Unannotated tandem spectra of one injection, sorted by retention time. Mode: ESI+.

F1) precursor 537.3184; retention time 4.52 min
147.121 886
163.001 741
195.119 870
207.064 854
235.117 773
240.985 644
247.118 709
257.091 709
268.106 660
269.144 999
313.275 725
334.058 709
339.197 725
343.990 886
352.262 709
379.146 725
380.161 628
454.087 660
457.257 838
467.140 677
535.271 951
535.373 644

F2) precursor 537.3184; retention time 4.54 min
57.896 693
115.054 677
197.145 709
214.994 741
225.107 774
226.941 677
270.972 805
287.940 822
306.269 967
312.134 741
324.178 999
353.234 693
383.182 951
395.180 919
397.863 774
429.193 709
448.503 709
463.131 822
491.242 790
493.061 790
503.166 741
519.483 774

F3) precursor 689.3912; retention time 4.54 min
119.081 530
142.937 493
158.999 592
242.895 469
269.131 444
273.145 555
291.205 567
293.208 999
303.157 456
337.169 629
339.179 518
346.252 469
347.104 456
371.178 986
495.783 506
527.145 580
548.154 506
552.884 493
595.072 506
648.476 469
649.297 493
687.240 469

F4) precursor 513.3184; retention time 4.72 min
107.084 225
109.102 258
123.117 310
133.086 216
133.104 249
147.116 230
149.134 460
173.130 239
187.152 253
226.956 263
234.230 225
243.210 511
243.248 235
261.221 717
333.118 230
335.266 370
353.266 999
387.249 239
479.295 375
511.211 230
511.279 952
511.350 394

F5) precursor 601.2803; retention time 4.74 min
109.101 437
158.994 799
185.007 400
196.197 390
198.964 428
229.108 485
270.984 951
281.216 400
288.997 999
293.052 418
308.125 466
313.222 390
317.173 409
333.162 390
345.018 780
347.116 437
378.278 390
471.179 457
537.299 894
553.266 447
554.263 799
599.277 551

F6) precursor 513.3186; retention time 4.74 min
97.030 223
123.117 352
135.118 472
145.100 399
149.130 223
161.131 360
163.145 279
206.169 227
207.090 236
243.213 506
244.212 317
261.222 910
262.220 541
279.233 446
335.249 356
336.259 386
353.268 999
416.174 227
443.065 236
449.278 292
497.317 292
511.283 549

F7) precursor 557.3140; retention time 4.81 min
95.085 49
179.177 46
190.998 42
221.222 43
239.236 395
240.240 95
257.245 115
313.272 999
314.277 342
331.281 585
332.285 157
333.288 60
465.257 40
539.292 45
540.291 41

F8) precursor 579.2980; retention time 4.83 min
131.085 52
143.163 53
148.974 66
212.980 50
230.994 162
231.736 50
231.991 81
242.244 62
249.003 227
253.010 55
279.227 56
327.991 51
331.283 52
341.055 85
353.265 999
354.268 241
355.272 77
513.305 108
515.319 54
519.243 62
561.268 120
562.268 82

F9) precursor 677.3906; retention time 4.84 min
168.109 252
169.058 306
230.943 252
282.972 424
315.032 252
347.138 263
397.252 268
402.218 322
515.315 644
516.315 413
533.304 258
595.241 736
595.748 295
596.233 999
596.266 472
597.252 354
601.074 263
601.254 403
602.269 365
602.319 258
633.194 285
675.238 333

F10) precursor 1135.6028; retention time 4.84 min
107.969 112
341.052 88
353.265 869
354.273 289
355.271 146
355.310 80
356.271 84
407.251 94
415.258 96
513.303 185
575.325 118
577.346 88
579.280 999
580.278 379
581.287 181
595.237 88
642.369 98
798.308 82
848.376 86
856.686 82
997.096 80
1048.815 80

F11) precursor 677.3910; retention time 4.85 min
133.084 248
183.117 254
299.147 285
388.244 248
515.316 999
516.322 528
556.789 248
560.269 259
595.250 626
596.244 854
597.250 575
599.251 300
601.268 688
602.108 259
602.263 817
629.236 248
637.741 248
657.717 316
671.961 264
672.839 248
674.342 259
675.328 243

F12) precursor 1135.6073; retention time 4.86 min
230.995 89
249.006 125
276.997 70
284.990 66
295.223 66
335.258 66
341.053 71
353.265 971
354.264 266
479.227 71
513.299 229
513.409 75
517.335 76
533.754 85
579.280 999
579.401 73
579.735 94
580.287 447
581.280 129
582.268 78
833.303 75
1094.158 68

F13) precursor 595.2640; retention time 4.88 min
99.979 199
140.990 199
182.996 542
204.948 310
246.956 682
264.970 999
280.152 210
282.917 199
282.981 682
295.193 347
313.199 457
313.271 391
337.277 321
339.282 435
359.037 210
369.234 475
375.033 221
511.310 207
513.314 210
575.503 232
592.334 280
592.834 575

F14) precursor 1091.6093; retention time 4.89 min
155.175 94
314.216 70
337.192 72
411.212 76
491.291 85
514.316 74
516.281 74
537.285 92
538.317 127
539.290 999
540.280 147
541.288 88
543.351 74
596.253 131
601.261 691
602.269 81
603.260 96
615.257 72
671.374 85
737.691 85
1087.750 90
1087.953 79

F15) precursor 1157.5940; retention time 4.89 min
294.912 63
363.038 69
372.983 63
376.137 81
396.939 70
487.940 72
513.305 131
514.301 75
574.228 64
590.978 64
596.253 101
596.292 67
601.262 999
602.266 290
602.587 76
603.259 185
604.246 133
711.257 63
807.279 78
971.380 66
1142.587 63
1153.547 63

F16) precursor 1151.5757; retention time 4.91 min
184.783 104
358.012 97
379.274 91
381.164 97
457.274 91
494.220 91
516.291 93
592.900 114
595.243 999
596.244 541
601.262 386
602.275 199
603.262 110
613.259 168
614.266 91
703.366 88
716.671 93
821.243 125
834.492 108
925.515 149
926.525 130
1138.682 93

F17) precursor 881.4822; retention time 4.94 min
215.143 90
230.997 83
264.971 126
282.981 141
283.973 86
301.006 77
303.015 88
321.218 90
476.851 83
560.283 79
595.245 999
596.247 222
597.219 85
597.256 227
599.235 85
601.261 458
602.268 105
613.256 195
685.207 86
764.321 77
879.437 88
881.490 101

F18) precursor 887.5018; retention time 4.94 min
201.088 73
203.077 64
248.999 56
264.979 69
281.086 65
353.266 187
357.020 62
395.267 65
433.794 67
577.241 73
579.282 204
580.281 130
581.297 56
595.249 126
597.252 65
600.237 60
601.263 999
602.268 145
605.292 59
808.659 58
812.143 63
884.370 62

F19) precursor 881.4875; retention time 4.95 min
179.854 77
257.173 82
264.968 251
300.198 79
326.137 79
357.003 84
370.228 88
455.273 82
473.060 101
512.588 82
556.798 99
579.284 126
593.183 84
595.245 999
596.160 95
596.242 345
597.244 183
601.253 467
602.279 79
612.214 81
614.324 101
615.266 99

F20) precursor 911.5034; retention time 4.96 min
250.975 62
270.978 52
283.982 53
294.197 56
345.031 59
353.268 50
404.287 53
465.266 47
526.199 51
543.244 48
595.246 167
596.239 65
596.286 52
597.332 57
599.234 52
601.260 999
602.260 132
603.259 154
604.279 74
789.190 49
836.701 49
909.461 65

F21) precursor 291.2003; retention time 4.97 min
95.085 199
110.109 248
121.099 447
125.093 255
133.061 189
145.101 311
158.114 182
159.119 283
160.134 335
161.834 196
163.101 252
185.129 283
191.145 328
199.148 259
211.065 262
227.165 454
235.170 283
239.174 269
257.190 360
273.220 234
275.199 999
289.208 237

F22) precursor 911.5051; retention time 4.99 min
264.965 62
267.185 50
284.976 52
298.958 53
327.980 53
333.194 54
467.278 50
574.728 55
579.294 52
595.232 87
595.300 50
595.922 50
597.248 137
598.251 55
599.236 76
601.261 999
602.266 286
603.264 98
621.055 62
642.272 54
810.362 58
909.460 65

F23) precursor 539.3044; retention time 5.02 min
109.030 437
111.040 383
129.051 428
132.992 401
173.131 392
183.085 392
191.013 464
209.013 526
213.160 401
237.037 437
239.232 500
267.136 437
313.272 517
351.154 410
430.774 446
479.257 357
498.491 999
498.992 500
504.305 437
507.478 446
537.306 749
537.411 419

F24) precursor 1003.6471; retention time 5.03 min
513.302 999
514.307 283
515.309 113

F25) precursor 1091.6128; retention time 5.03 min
166.067 56
239.235 123
252.159 53
275.198 57
307.001 63
313.268 68
358.690 100
359.169 68
513.301 204
514.296 74
539.285 569
540.292 86
541.283 83
595.256 110
596.249 178
597.248 109
601.263 999
602.265 183
603.266 151
911.527 54
1087.529 101
1088.543 57

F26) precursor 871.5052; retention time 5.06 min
230.994 95
249.006 109
265.133 99
270.985 93
315.189 99
341.052 99
344.005 95
353.263 748
354.271 113
414.244 109
513.295 243
551.271 99
579.277 999
580.283 376
581.268 138
582.294 113
582.349 101
601.262 230
602.262 301
753.395 95
771.346 119
776.346 99

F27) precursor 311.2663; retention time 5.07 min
107.084 111
123.119 70
127.130 72
142.091 88
149.094 75
154.116 67
171.945 83
196.136 73
202.024 91
207.100 999
208.101 337
235.139 68
239.169 70
250.216 65
264.207 68
275.199 125
282.235 80
291.191 101
293.205 88
307.173 75
308.031 81
309.200 388

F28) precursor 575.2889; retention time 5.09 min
141.087 87
148.081 83
201.131 102
217.217 83
227.025 86
230.990 130
241.254 91
249.013 86
273.922 89
291.192 109
293.173 137
313.271 109
331.283 157
353.264 999
354.174 84
354.262 92
394.129 89
437.233 91
463.312 96
498.352 97
529.267 208
530.271 92

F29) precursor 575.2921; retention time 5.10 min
113.099 153
133.040 115
140.987 122
158.999 205
170.994 110
201.005 146
209.016 139
210.974 122
226.216 115
239.236 151
263.125 110
275.132 110
311.190 153
312.272 146
331.282 447
332.283 143
341.043 117
353.266 999
354.267 234
529.266 282
561.266 222
566.628 122

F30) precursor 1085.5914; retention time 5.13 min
276.044 49
286.975 41
293.185 41
379.219 45
513.302 158
514.310 49
550.332 43
551.246 60
592.261 46
593.816 42
595.245 999
595.333 70
596.249 257
598.251 54
599.241 65
601.259 407
602.264 42
613.247 122
614.261 50
823.382 41

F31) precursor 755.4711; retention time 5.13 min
147.027 59
244.939 56
256.134 55
265.136 415
266.139 54
281.206 55
313.277 78
330.284 67
337.276 96
348.745 51
349.244 62
429.770 60
510.293 999
510.795 499
511.300 175
511.791 109
512.294 207
513.298 70
529.266 85
531.272 68
596.249 56
751.392 59

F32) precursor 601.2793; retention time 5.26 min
101.004 500
132.089 595
198.960 471
209.140 490
213.052 403
228.978 826
270.983 999
271.122 422
283.061 432
328.092 413
399.866 422
470.277 422
471.883 538
474.745 461
476.073 490
513.304 451
515.101 653
559.388 432
565.235 442
580.545 442
581.398 509
599.306 586

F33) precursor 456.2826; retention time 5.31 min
156.036 657
175.090 712
177.108 780
191.120 616
207.098 767
209.114 698
216.927 547
221.150 630
250.163 999
337.049 575
341.205 616
359.161 602
360.192 780
376.218 671
404.092 575
408.814 657
413.155 712
413.264 917
415.237 589
445.284 657
453.223 602
454.259 671

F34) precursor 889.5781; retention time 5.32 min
181.119 516
199.109 472
356.947 681
473.138 494
493.088 461
527.273 483
528.992 439
573.193 428
579.212 417
579.754 450
595.243 999
595.335 505
598.174 538
601.251 461
602.308 417
649.297 406
655.458 417
780.971 450
810.334 714
828.713 417
842.156 439
886.481 406

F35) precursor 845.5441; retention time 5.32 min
181.130 694
209.125 796
278.217 779
283.125 661
287.157 661
309.857 898
392.207 728
545.329 982
548.307 745
569.459 694
580.559 914
595.223 779
597.249 796
667.439 694
735.217 694
746.783 813
751.964 762
752.739 999
758.308 949
777.575 677
780.432 728
799.533 728

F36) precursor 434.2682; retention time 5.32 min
108.054 635
121.063 556
139.111 465
149.022 465
200.102 647
206.137 624
235.157 488
237.141 488
241.161 545
243.165 465
303.032 567
331.178 465
370.362 579
373.675 465
374.013 533
393.208 500
397.257 602
397.760 556
418.781 500
431.203 590
431.247 999
431.737 533

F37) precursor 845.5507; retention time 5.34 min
151.077 792
160.001 913
307.116 724
378.681 689
385.121 965
409.152 689
464.164 707
515.083 775
580.856 689
595.248 810
605.551 741
641.198 707
657.813 724
689.088 724
725.863 999
761.358 775
764.695 930
766.804 707
768.794 707
818.336 861
831.414 861
841.977 861

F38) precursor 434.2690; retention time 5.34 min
158.991 650
162.978 698
165.091 650
166.097 698
209.117 777
213.130 808
221.064 761
221.144 666
223.170 761
255.208 777
277.179 935
281.937 777
310.165 698
319.078 730
335.133 698
337.214 682
339.230 745
377.659 713
391.187 666
397.256 872
411.660 713
431.752 999

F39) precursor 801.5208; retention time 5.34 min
103.986 867
133.102 848
161.091 829
198.119 905
226.959 716
232.952 886
256.934 829
257.126 735
263.157 716
266.161 810
307.245 735
331.185 792
354.934 773
466.134 848
489.224 961
505.187 829
529.413 754
595.247 754
601.257 999
601.508 735
647.336 792
713.121 961

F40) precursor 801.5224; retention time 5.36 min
130.037 640
141.054 671
226.953 734
283.108 609
291.198 687
292.892 655
298.910 718
313.179 671
319.113 624
407.166 655
506.739 999
508.282 609
574.948 640
601.444 687
612.736 796
620.584 655
698.292 609
727.365 812
779.531 609
785.136 703
789.229 765
799.958 780

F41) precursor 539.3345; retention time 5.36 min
185.040 515
198.935 404
211.967 444
224.006 404
236.094 484
238.953 605
289.018 424
322.167 424
325.757 474
329.131 424
330.276 444
331.091 414
413.968 434
414.896 424
433.947 525
461.313 434
468.970 404
498.496 999
507.496 414
510.005 414
536.304 868
537.299 424

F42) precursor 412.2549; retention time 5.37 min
133.061 602
144.095 626
145.053 698
159.079 554
212.059 626
222.110 578
233.065 530
239.153 554
243.155 734
247.240 686
252.725 590
277.096 554
303.968 602
305.180 698
314.124 879
323.029 554
323.208 662
326.105 614
343.172 734
354.691 566
380.286 530
409.235 999

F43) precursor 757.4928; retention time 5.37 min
109.103 637
158.991 695
272.103 681
313.274 710
314.283 710
321.272 608
337.266 999
379.269 608
399.269 637
431.046 739
438.486 623
452.926 796
499.316 695
515.237 623
523.805 811
540.779 681
561.051 637
575.494 869
601.263 637
663.235 710
710.418 724
714.461 608

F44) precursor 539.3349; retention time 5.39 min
200.936 314
203.050 407
204.057 357
205.130 350
221.088 307
233.083 321
313.271 321
397.272 421
401.172 485
406.162 328
435.105 350
454.936 307
460.198 336
466.944 464
468.948 385
492.893 336
496.824 321
496.860 343
496.949 336
498.487 799
498.996 392
537.300 999

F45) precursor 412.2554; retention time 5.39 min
135.080 309
212.094 359
219.019 395
221.141 352
232.097 302
243.118 352
253.194 395
261.088 302
265.133 409
278.146 388
279.122 338
291.035 316
296.928 367
305.180 331
334.252 309
351.236 338
353.204 482
370.274 309
409.226 999
410.232 331
410.280 352
410.723 309

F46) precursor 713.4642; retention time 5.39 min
133.082 907
200.034 722
239.101 777
243.074 777
261.095 796
262.212 796
331.170 832
337.180 722
350.125 999
363.193 777
408.206 925
460.988 758
475.309 722
492.946 796
509.875 851
513.305 796
556.216 777
559.092 981
601.265 814
612.924 722
613.313 814
671.275 722

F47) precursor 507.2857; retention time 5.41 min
195.005 999
202.125 378
211.061 361
270.062 369
281.112 361
303.171 378
313.279 646
318.080 479
342.898 327
347.004 554
368.969 411
406.146 386
407.190 411
410.381 361
415.218 580
418.320 353
449.278 327
471.213 361
484.972 361
504.287 386
505.208 361
505.333 353

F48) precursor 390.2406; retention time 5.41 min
132.990 512
167.035 612
207.092 737
249.169 475
252.130 537
275.085 550
279.057 624
281.086 500
287.147 537
290.709 725
292.936 537
293.055 662
309.205 475
311.158 475
313.179 475
331.044 500
340.797 562
349.188 500
353.208 600
372.114 487
387.726 700
388.220 999

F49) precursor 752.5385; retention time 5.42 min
121.063 417
131.069 485
165.088 417
190.112 417
226.950 698
233.189 999
263.157 475
277.213 679
278.184 495
303.143 436
337.273 728
415.160 514
425.384 495
447.071 534
453.303 436
507.290 417
613.786 436
689.255 495
708.785 407
727.843 456
735.478 650
749.399 446

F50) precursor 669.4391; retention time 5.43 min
205.158 288
288.149 335
290.129 315
348.251 295
371.158 999
418.797 342
419.045 342
423.264 328
440.213 322
458.291 288
471.166 469
543.049 308
545.215 369
580.295 302
589.149 295
595.241 577
595.368 328
601.269 489
602.262 315
621.323 322
650.413 295
665.471 657

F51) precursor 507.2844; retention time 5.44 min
109.065 161
110.074 247
130.030 161
138.166 200
176.991 294
195.000 999
227.130 200
235.147 176
270.045 247
271.119 192
300.170 165
313.269 337
315.282 216
331.131 216
343.145 168
366.134 165
402.485 165
420.709 172
429.251 161
454.283 176
489.260 168
505.324 247

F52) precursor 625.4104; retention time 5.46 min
131.083 453
143.084 412
156.945 525
157.080 412
202.086 494
288.143 412
308.289 422
328.200 505
342.213 432
374.056 432
401.260 432
405.217 463
410.897 402
466.285 577
525.839 515
539.267 999
545.390 402
555.310 432
565.662 607
587.248 463
604.391 402
605.551 494

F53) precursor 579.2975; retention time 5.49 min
111.036 202
130.025 249
247.237 296
262.924 234
292.201 249
293.979 244
295.197 258
296.739 263
329.167 211
339.293 389
347.168 197
353.268 999
354.276 296
357.298 333
416.126 324
470.259 220
491.278 258
513.306 225
528.503 206
560.377 333
576.418 291
577.439 286

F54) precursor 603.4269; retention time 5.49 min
45.905 86
120.053 111
133.107 86
174.953 102
177.111 136
231.003 111
233.186 118
234.193 104
255.106 100
270.977 102
277.220 349
293.031 91
297.213 95
309.189 132
319.224 100
379.286 143
447.248 131
491.287 233
522.272 88
523.232 294
560.736 88
601.263 999

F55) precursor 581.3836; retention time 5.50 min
141.054 77
142.067 84
143.158 77
200.096 114
247.238 107
265.253 151
284.258 96
331.171 92
339.285 184
353.266 745
354.267 213
354.660 76
357.299 464
358.305 120
498.987 81
508.738 76
513.297 123
514.301 162
523.723 86
567.134 86
579.279 999
579.352 79

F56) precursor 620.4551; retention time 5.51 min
117.095 313
127.881 366
140.985 290
149.099 396
177.126 260
207.067 266
228.864 331
229.940 278
230.967 272
233.189 284
234.194 307
277.216 266
282.984 337
321.079 296
341.168 302
357.018 337
373.213 278
513.656 307
521.353 313
603.405 999
604.424 485
618.365 278

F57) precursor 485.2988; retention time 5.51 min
155.008 114
239.233 72
247.057 44
313.273 999
314.277 215
449.263 83

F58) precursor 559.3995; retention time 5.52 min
58.037 123
133.084 123
165.178 127
167.081 139
177.106 171
209.019 120
223.146 139
233.183 180
239.239 451
240.236 169
259.203 171
277.217 405
313.273 999
314.272 486
315.186 125
321.256 229
331.283 449
332.291 155
447.260 381
447.664 127
465.243 229
466.254 178

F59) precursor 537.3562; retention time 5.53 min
156.074 750
171.092 683
188.065 832
191.000 816
191.068 999
200.097 733
207.064 733
227.028 766
228.199 716
239.239 699
245.120 716
287.143 716
309.121 733
325.175 750
341.146 949
346.111 966
353.197 699
411.195 766
419.921 699
425.223 733
478.891 699
503.911 716

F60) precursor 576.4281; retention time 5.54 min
121.065 361
129.054 347
159.114 367
165.093 714
197.993 340
220.910 361
233.186 437
237.218 354
239.239 416
271.161 388
274.086 485
277.216 638
313.997 367
344.215 361
353.265 999
354.271 500
423.759 430
447.262 492
481.346 409
559.380 992
560.391 520
561.286 569

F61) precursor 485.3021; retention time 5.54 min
98.984 74
155.010 104
173.023 40
247.063 66
313.272 999
314.277 281
315.278 65
393.241 77
449.262 155
467.277 130

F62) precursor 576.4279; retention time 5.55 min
133.080 318
135.116 306
147.084 537
149.100 343
177.114 331
233.188 730
234.195 331
254.141 356
278.212 337
313.270 318
353.267 868
354.266 356
360.679 325
386.219 306
393.212 312
396.887 331
447.279 325
465.262 312
484.030 343
529.258 318
559.379 999
560.390 774

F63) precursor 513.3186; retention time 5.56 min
109.099 391
113.132 330
134.089 428
137.132 288
147.080 268
161.129 463
167.138 283
177.111 530
205.198 247
221.135 361
221.192 299
245.226 675
263.237 999
265.181 247
277.214 433
281.247 247
321.242 536
337.272 860
355.280 458
398.089 273
403.231 391
511.307 288

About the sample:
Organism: Cyanobacteria
Mass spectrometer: maXis
Preparation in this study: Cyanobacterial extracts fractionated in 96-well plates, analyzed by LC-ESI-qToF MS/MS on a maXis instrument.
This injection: method: LC-ESI-qToF MS/MS, maXis
Data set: Cyanobacteria
